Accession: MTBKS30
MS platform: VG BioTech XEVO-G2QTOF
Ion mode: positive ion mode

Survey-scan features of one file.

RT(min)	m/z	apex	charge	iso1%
6.88	139.985	2.7e2	-	-
6.88	223.988	2.3e2	-	-
6.88	130.049	1.9e2	-	-
6.88	501.194	1.4e2	-	-
6.88	131.534	1.3e2	-	-
6.88	149.930	2.3e2	-	-
6.88	630.291	1.3e2	-	-
6.88	171.139	1.2e2	-	-
6.89	130.006	2.5e2	-	-
6.89	509.161	1.7e2	-	-
6.89	293.212	1.6e2	-	-
6.89	219.143	1.2e2	-	-
6.89	156.990	2.4e2	-	-
6.89	586.241	1.3e2	-	-
6.90	631.282	1.8e2	-	-
6.90	509.192	1.6e2	-	-
6.90	171.145	1.5e2	-	-
6.90	671.332	1.4e2	-	-
6.90	181.121	1.8e2	-	-
6.91	228.192	2.8e2	-	-
6.91	158.000	2.4e2	-	-
6.91	130.010	2.0e2	-	-
6.91	175.148	1.8e2	-	-
6.91	519.219	1.3e2	-	-
6.91	533.211	3.6e2	-	-
6.92	182.961	1.3e2	-	-
6.92	689.363	1.3e2	-	-
6.92	90.506	3.0e2	-	-
6.92	141.982	1.5e2	-	-
6.92	199.131	1.6e2	-	-
6.93	211.170	2.5e2	-	-
6.93	156.991	1.6e2	-	-
6.93	199.167	1.4e2	-	-
6.93	293.217	1.4e2	-	-
6.93	181.125	2.7e2	-	-
6.93	143.037	1.4e2	-	-
6.94	149.133	1.6e2	-	-
6.94	181.122	3.3e2	-	-
6.94	182.986	1.6e2	-	-
6.94	169.978	2.8e2	-	-
6.94	255.198	1.7e2	-	-
6.94	188.959	1.6e2	-	-
6.95	175.150	1.4e2	-	-
6.98	171.149	1.9e2	-	-
6.98	295.223	1.6e2	-	-
6.98	167.142	1.4e2	-	-
6.98	128.955	1.2e2	-	-
6.98	171.992	1.8e2	-	-
6.99	140.995	1.6e2	-	-
6.99	90.508	3.0e2	-	-
6.99	158.155	2.4e2	-	-
6.99	197.150	1.4e2	-	-
6.99	182.964	1.3e2	-	-
6.99	154.966	1.3e2	-	-
7.00	158.151	2.9e2	-	-
7.00	128.948	2.4e2	-	-
7.00	130.966	2.3e2	-	-
7.00	188.956	2.2e2	-	-
7.00	143.960	1.2e2	-	-
7.00	183.137	3.0e2	-	-
7.00	113.058	1.6e2	-	-
7.01	184.989	3.8e2	-	-
7.01	147.930	2.3e2	-	-
7.01	199.169	1.3e2	-	-
7.01	130.007	1.6e2	-	-
7.01	131.534	1.2e2	-	-
7.02	223.066	2.7e2	-	-
7.02	130.050	1.6e2	-	-
7.02	141.986	1.3e2	-	-
7.02	113.060	1.6e2	-	-
7.02	441.302	1.5e2	-	-
7.02	165.129	1.3e2	-	-
7.02	141.960	1.2e2	-	-
7.03	186.979	1.8e2	-	-
7.03	171.151	1.7e2	-	-
7.04	183.141	2.0e2	-	-
7.04	156.989	1.6e2	-	-
7.04	324.214	2.4e2	-	-
7.04	156.993	1.9e2	-	-
7.04	405.283	1.6e2	-	-
7.04	113.019	1.6e2	-	-
7.04	539.278	2.1e2	-	-
7.05	141.983	2.8e2	-	-
7.05	355.105	1.5e2	-	-
7.06	195.996	1.6e2	-	-
7.06	147.931	2.0e2	-	-
7.06	144.983	1.3e2	-	-
7.06	521.262	1.3e2	-	-
7.06	423.288	1.7e2	-	-
7.06	167.998	1.2e2	-	-
7.07	539.260	2.2e2	-	-
7.07	91.503	2.2e2	-	-
7.07	130.051	1.6e2	-	-
7.07	223.990	1.5e2	-	-
7.07	163.041	2.9e2	-	-
7.08	295.227	1.5e2	-	-
7.08	165.125	1.2e2	-	-
7.08	90.503	2.3e2	-	-
7.08	130.963	1.7e2	-	-
7.08	154.969	1.3e2	-	-
7.08	169.976	3.0e2	-	-
7.08	112.518	1.8e2	-	-
7.09	449.104	1.6e2	-	-
7.09	183.137	1.5e2	-	-
7.09	184.995	1.3e2	-	-
7.09	186.957	2.1e2	-	-
7.09	130.048	2.0e2	-	-
7.09	182.962	1.5e2	-	-
7.10	182.987	1.4e2	-	-
7.10	113.016	2.9e2	-	-
7.11	111.521	3.6e2	-	-
7.11	214.091	2.5e2	-	-
7.11	199.985	1.5e2	-	-
7.11	223.992	1.5e2	-	-
7.11	132.530	1.2e2	-	-
7.12	113.019	2.2e2	-	-
7.12	167.141	1.3e2	-	-
7.12	153.128	2.5e2	-	-
7.12	185.155	1.7e2	-	-
7.12	183.136	1.2e2	-	-
7.12	149.130	1.2e2	-	-
7.15	92.501	1.2e2	-	-
7.15	128.952	2.5e2	-	-
7.15	99.082	1.4e2	-	-
7.15	149.134	1.3e2	-	-
7.15	153.125	1.2e2	-	-
7.15	113.060	1.2e2	-	-
7.16	111.519	2.0e2	-	-
7.16	255.158	1.6e2	-	-
7.16	184.983	4.3e2	-	-
7.17	130.009	2.2e2	-	-
7.17	223.984	1.7e2	-	-
7.17	237.187	1.2e2	-	-
7.17	147.930	2.0e2	-	-
7.17	589.208	1.7e2	-	-
7.18	169.979	2.7e2	-	-
7.18	102.033	1.9e2	-	-
7.18	185.154	1.8e2	-	-
7.18	182.964	1.7e2	-	-
7.18	293.212	1.4e2	-	-
7.19	163.040	3.1e2	-	-
7.19	112.520	2.3e2	-	-
7.19	188.956	2.1e2	-	-
7.19	171.148	1.5e2	-	-
7.19	190.959	2.3e2	-	-
7.19	154.988	1.4e2	-	-
7.20	158.003	3.4e2	-	-
7.20	165.127	1.4e2	-	-
7.22	139.988	4.2e2	-	-
7.22	183.136	1.3e2	-	-
7.23	130.968	2.3e2	-	-
7.23	253.221	1.9e2	-	-
7.23	111.520	2.8e2	-	-
7.23	186.956	2.1e2	-	-
7.23	188.962	1.5e2	-	-
7.23	253.216	1.8e2	-	-
7.23	94.045	1.5e2	-	-
7.23	147.927	1.5e2	-	-
7.24	131.531	1.3e2	-	-
7.24	154.987	1.3e2	-	-
7.24	171.992	1.6e2	-	-
7.24	195.996	1.5e2	-	-
7.25	199.169	2.2e2	-	-
7.25	449.108	1.8e2	-	-
7.25	130.049	1.5e2	-	-
7.25	165.984	1.2e2	-	-
7.25	468.254	2.7e2	-	-
7.25	181.157	1.6e2	-	-
7.26	141.984	2.9e2	-	-
7.26	147.932	2.2e2	-	-
7.26	149.929	1.8e2	-	-
7.26	99.512	1.4e2	-	-
7.26	128.950	2.3e2	-	-
7.27	90.506	3.6e2	-	-
7.27	163.037	2.0e2	-	-
7.27	251.202	1.2e2	-	-
7.27	110.020	4.3e2	-	-
7.27	186.982	2.4e2	-	-
7.27	91.504	1.7e2	-	-
7.27	148.058	1.2e2	-	-
7.27	169.977	3.0e2	-	-
7.27	153.124	1.6e2	-	-
7.28	144.979	1.2e2	-	-
7.28	188.958	1.7e2	-	-
7.29	251.136	2.4e2	-	-
7.29	186.959	1.6e2	-	-
7.29	156.993	1.3e2	-	-
7.32	128.948	2.7e2	-	-
7.32	131.534	1.8e2	-	-
7.32	171.155	1.8e2	-	-
7.32	140.999	1.3e2	-	-
7.33	167.143	1.6e2	-	-
7.33	156.987	1.6e2	-	-
7.33	186.979	1.9e2	-	-
7.33	171.149	1.6e2	-	-
7.33	253.218	1.4e2	-	-
7.34	140.995	2.5e2	-	-
7.34	251.200	2.4e2	-	-
7.34	228.265	2.3e2	-	-
7.34	188.957	2.6e2	-	-
7.34	182.982	2.1e2	-	-
7.34	171.994	1.2e2	-	-
7.35	148.061	1.3e2	-	-
7.35	112.522	1.2e2	-	-
7.36	147.930	2.6e2	-	-
7.36	182.960	2.2e2	-	-
7.36	223.992	1.4e2	-	-
7.37	186.954	1.7e2	-	-
7.37	141.983	2.0e2	-	-
7.37	167.144	1.7e2	-	-
7.37	295.223	1.4e2	-	-
7.37	500.244	1.2e2	-	-
7.37	167.997	1.2e2	-	-
7.37	113.014	2.2e2	-	-
7.37	199.164	1.6e2	-	-
7.38	165.981	1.8e2	-	-
7.38	158.007	1.6e2	-	-
7.38	195.999	1.4e2	-	-
7.38	110.017	1.3e2	-	-
7.38	171.139	1.2e2	-	-
7.40	128.951	2.8e2	-	-
7.40	157.999	2.6e2	-	-
7.40	153.131	1.4e2	-	-
7.40	154.964	1.3e2	-	-
7.40	163.040	2.8e2	-	-
7.40	269.215	1.6e2	-	-
7.40	126.972	1.4e2	-	-
7.41	90.507	4.3e2	-	-
7.41	113.017	2.1e2	-	-
7.41	171.991	1.4e2	-	-
7.41	195.993	2.2e2	-	-
7.41	131.536	1.2e2	-	-
7.41	110.020	2.6e2	-	-
7.41	199.171	2.0e2	-	-
7.41	130.009	1.8e2	-	-
7.42	184.989	3.9e2	-	-
7.42	197.153	1.6e2	-	-
7.42	185.152	1.2e2	-	-
7.43	112.518	2.6e2	-	-
7.43	169.976	2.3e2	-	-
7.43	186.981	2.2e2	-	-
7.43	121.064	1.3e2	-	-
7.43	130.966	1.6e2	-	-
7.43	223.987	2.3e2	-	-
7.43	130.004	1.6e2	-	-
7.43	154.989	1.4e2	-	-
7.43	213.186	1.3e2	-	-
7.44	150.026	2.2e2	-	-
7.44	163.149	1.3e2	-	-
7.44	130.047	1.2e2	-	-
7.45	99.511	1.2e2	-	-
7.46	186.955	1.6e2	-	-
7.46	211.170	1.5e2	-	-
7.46	185.154	1.2e2	-	-
7.46	113.015	2.9e2	-	-
7.47	139.992	3.6e2	-	-
7.50	128.948	1.7e2	-	-
7.51	387.182	3.1e2	-	-
7.51	253.214	1.6e2	-	-
7.51	102.032	1.4e2	-	-
7.51	181.153	1.4e2	-	-
7.51	449.230	1.2e2	-	-
7.51	130.966	2.0e2	-	-
7.51	519.240	2.0e2	-	-
7.51	91.501	1.5e2	-	-
7.51	130.051	1.4e2	-	-
7.51	182.965	1.8e2	-	-
7.51	171.995	1.5e2	-	-
7.52	153.125	1.8e2	-	-
7.53	147.932	1.8e2	-	-
7.53	158.008	1.5e2	-	-
7.53	195.995	1.4e2	-	-
7.53	186.980	2.5e2	-	-
7.53	169.978	1.8e2	-	-
7.54	130.008	1.9e2	-	-
7.54	110.020	2.4e2	-	-
7.54	157.996	1.2e2	-	-
7.55	580.323	2.1e2	-	-
7.55	112.519	2.7e2	-	-
7.55	153.129	2.3e2	-	-
7.55	269.212	1.4e2	-	-
7.55	130.967	1.3e2	-	-
7.55	182.960	1.2e2	-	-
7.55	190.953	1.2e2	-	-
7.56	186.981	2.9e2	-	-
7.57	171.144	1.7e2	-	-
7.57	211.169	1.5e2	-	-
7.57	195.995	1.2e2	-	-
7.57	185.151	1.8e2	-	-
7.57	188.962	1.2e2	-	-
7.58	131.534	2.0e2	-	-
7.58	225.186	1.6e2	-	-
7.58	293.207	1.3e2	-	-
7.58	158.004	3.3e2	-	-
7.58	112.516	1.6e2	-	-
7.58	223.989	1.6e2	-	-
7.59	111.521	3.3e2	-	-
7.59	169.975	1.9e2	-	-
7.59	130.964	1.6e2	-	-
7.59	130.009	1.6e2	-	-
7.60	113.016	2.0e2	-	-
7.60	251.205	1.3e2	-	-
7.60	165.983	1.7e2	-	-
7.60	281.249	1.5e2	-	-
7.61	90.506	3.3e2	-	-
7.61	141.981	1.2e2	-	-
7.61	91.505	1.4e2	-	-
7.61	115.962	1.4e2	-	-
7.61	156.991	2.4e2	-	-
7.61	185.156	1.8e2	-	-
7.62	112.521	1.8e2	-	-
7.62	149.930	2.6e2	-	-
7.62	242.283	1.8e2	-	-
7.63	158.002	2.5e2	-	-
7.63	210.066	1.6e2	-	-
7.63	199.173	2.9e2	-	-
7.63	163.041	2.0e2	-	-
7.63	90.501	1.3e2	-	-
7.63	190.955	1.9e2	-	-
7.63	131.536	1.6e2	-	-
7.63	178.991	1.3e2	-	-
7.64	140.995	1.9e2	-	-
7.64	185.152	1.8e2	-	-
7.64	225.186	1.2e2	-	-
7.66	112.519	3.0e2	-	-
7.66	251.197	2.0e2	-	-
7.66	169.979	1.9e2	-	-
7.66	221.976	1.2e2	-	-
7.67	284.913	1.4e2	-	-
7.67	171.148	1.8e2	-	-
7.68	94.045	1.8e2	-	-
7.68	113.014	1.4e2	-	-
7.68	167.142	1.2e2	-	-
7.68	163.037	3.6e2	-	-
7.68	149.928	1.7e2	-	-
7.68	186.956	2.1e2	-	-
7.68	182.982	1.7e2	-	-
7.69	90.509	3.1e2	-	-
7.69	110.023	1.4e2	-	-
7.69	213.187	1.4e2	-	-
7.69	147.931	3.4e2	-	-
7.69	186.978	2.1e2	-	-
7.69	195.992	1.4e2	-	-
7.70	188.958	2.2e2	-	-
7.70	130.966	1.8e2	-	-
7.72	269.211	2.3e2	-	-
7.72	346.605	1.3e2	-	-
7.73	1021.399	4.1e2	-	-
7.73	405.245	2.3e2	-	-
7.73	552.232	1.8e2	-	-
7.73	148.062	1.7e2	-	-
7.73	1059.339	1.7e2	-	-
7.73	494.200	1.7e2	-	-
7.73	153.130	1.7e2	-	-
7.73	327.084	1.6e2	-	-
7.73	523.216	1.2e2	-	-
7.73	253.221	1.2e2	-	-
7.74	552.224	4.1e2	1	38
7.74	308.113	3.8e2	-	-
7.74	303.072	1.4e2	-	-
7.74	1059.363	1.3e2	-	-
7.75	345.599	1.9e2	-	-
7.75	449.241	1.2e2	-	-
7.75	346.106	1.2e2	-	-
7.76	305.573	3.4e2	2	46
7.76	556.252	2.1e2	-	-
7.76	316.101	2.0e2	-	-
7.76	143.961	1.8e2	-	-
7.77	190.959	2.5e2	-	-
7.77	153.125	1.3e2	-	-
7.78	171.141	1.5e2	-	-
7.78	99.513	1.3e2	-	-
7.78	251.199	2.3e2	-	-
7.79	158.004	2.4e2	-	-
7.79	269.206	1.9e2	-	-
7.79	197.154	1.5e2	-	-
7.82	111.520	3.1e2	-	-
7.82	130.050	1.4e2	-	-
7.82	199.170	1.4e2	-	-
7.82	94.045	1.4e2	-	-
7.83	223.990	1.4e2	-	-
7.83	188.961	1.4e2	-	-
7.83	110.015	1.3e2	-	-
7.83	465.225	1.3e2	-	-
7.84	140.997	2.7e2	-	-
7.84	130.963	1.9e2	-	-
7.84	149.930	1.7e2	-	-
7.84	295.226	2.0e2	-	-
7.84	512.189	1.6e2	-	-
7.84	171.151	2.0e2	-	-
7.84	223.983	2.0e2	-	-
7.84	148.060	1.8e2	-	-
7.84	281.243	1.7e2	-	-
7.85	223.992	1.8e2	-	-
7.85	161.132	1.3e2	-	-
7.85	143.039	1.3e2	-	-
7.85	141.981	2.0e2	-	-
7.85	213.188	2.0e2	-	-
7.85	131.532	1.8e2	-	-
7.85	449.107	1.5e2	-	-
